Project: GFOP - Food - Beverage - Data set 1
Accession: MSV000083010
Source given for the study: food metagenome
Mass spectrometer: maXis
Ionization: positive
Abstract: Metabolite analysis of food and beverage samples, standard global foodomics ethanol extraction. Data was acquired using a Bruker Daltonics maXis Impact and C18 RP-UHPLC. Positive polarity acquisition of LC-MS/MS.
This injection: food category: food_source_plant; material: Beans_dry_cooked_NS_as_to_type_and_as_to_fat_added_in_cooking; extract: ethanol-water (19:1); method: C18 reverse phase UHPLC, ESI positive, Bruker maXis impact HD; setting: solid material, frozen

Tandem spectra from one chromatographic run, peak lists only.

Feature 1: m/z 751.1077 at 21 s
dominant (70-100%): 130.0864; 622.0290
minor (10-30%): 623.0338
trace (0-10%): 84.0819; 131.0890; 265.0871; 540.0085; 624.0223

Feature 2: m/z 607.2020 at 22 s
dominant (70-100%): 265.0852
major (30-70%): 119.0162; 136.0427
minor (10-30%): 266.0884
trace (0-10%): 84.0449; 120.0187; 121.0126; 130.0499; 137.0448; 138.0392; 202.0538; 248.0582; 267.0821

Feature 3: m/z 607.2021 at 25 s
dominant (70-100%): 265.0862
major (30-70%): 119.0162; 136.0426
trace (0-10%): 84.0448; 120.0184; 121.0127; 130.0484; 137.0416; 138.0371; 202.0527; 247.0719; 248.0587; 265.0359; 266.0868; 267.0812; 268.0910

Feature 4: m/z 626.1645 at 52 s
dominant (70-100%): 623.0322
minor (10-30%): 541.0095; 624.0341
trace (0-10%): 126.0520; 144.0639; 159.0772; 191.0506; 287.9471; 303.0515; 319.0235; 331.9511; 341.0798; 359.0884; 393.9728; 394.9750; 399.0839; 414.9782; 415.9810; 416.9754; 455.9886; 456.9935; 475.9956; 476.9960; 477.9880; 478.9908; 540.0021; 542.0170; 559.0190; 622.0307

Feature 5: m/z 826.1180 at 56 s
dominant (70-100%): 622.0287
minor (10-30%): 188.0709; 205.0976; 623.0303
trace (0-10%): 159.0940; 189.0730; 206.1019; 540.0060; 624.0330

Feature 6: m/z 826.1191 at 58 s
dominant (70-100%): 622.0287
minor (10-30%): 188.0709; 205.0971; 623.0328
trace (0-10%): 189.0757; 206.1006; 624.0345

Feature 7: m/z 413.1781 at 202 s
dominant (70-100%): 413.1785
trace (0-10%): 119.0155; 166.0904; 251.1271; 285.0990; 411.1646

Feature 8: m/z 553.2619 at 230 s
dominant (70-100%): 553.2642
major (30-70%): 391.2080
minor (10-30%): 392.2145
trace (0-10%): 141.0180; 194.1629; 212.1738; 373.1954; 374.2016; 551.2492

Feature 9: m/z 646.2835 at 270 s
dominant (70-100%): 423.0813; 497.0818; 646.2838
major (30-70%): 441.0927; 557.0989
minor (10-30%): 145.0491; 203.1833; 279.0508; 363.0634; 381.0679; 423.3643; 498.0869; 539.0929; 558.1072
trace (0-10%): 127.0382; 133.0499; 146.0504; 147.1147; 149.1325; 159.1129; 177.1647; 189.1652; 200.0461; 201.1633; 217.1948; 221.0495; 256.0531; 261.0303; 321.0506; 338.0859; 424.0849; 424.3709; 425.0795; 437.0620; 442.0917; 490.2331

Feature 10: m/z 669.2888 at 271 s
dominant (70-100%): 622.0307
minor (10-30%): 141.0170; 279.0376; 623.0297; 646.2789
trace (0-10%): 91.0407; 109.0990; 145.0524; 163.0578; 229.1941; 381.0549; 387.2125; 423.0778; 423.3644; 497.0872; 539.9984; 646.7926; 647.2994; 647.7838

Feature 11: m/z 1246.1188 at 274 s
dominant (70-100%): 423.3620
major (30-70%): 441.3728
minor (10-30%): 133.0494; 145.0495; 163.0604; 295.1017; 405.3531; 424.3670; 442.3774; 599.3937
trace (0-10%): 85.0290; 127.0384; 129.0546; 141.0186; 147.0655; 159.0306; 177.0394; 177.1625; 203.1812; 217.1957; 241.0699; 259.0805; 279.1085; 309.0841; 309.1155; 321.0797; 325.1158; 339.0926; 406.3560; 425.3694; 555.4044; 581.3837; 600.3914; 617.4028; 635.4153; 965.5126

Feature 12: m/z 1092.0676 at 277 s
dominant (70-100%): 163.0607; 423.3622
major (30-70%): 145.0497; 295.1033; 424.3662
minor (10-30%): 133.0507; 141.0185; 159.0288; 203.1800; 259.0795; 321.0829; 325.1135; 339.0925; 405.3517; 407.3649; 421.3450; 425.3789; 439.3565; 441.3733; 442.3747; 457.3687; 599.3965
trace (0-10%): 115.0384; 127.0388; 164.0654; 189.1605; 205.1597; 217.1951; 273.0618; 277.0918; 309.0840; 406.3569; 408.3743; 440.3590; 581.3860; 600.4023
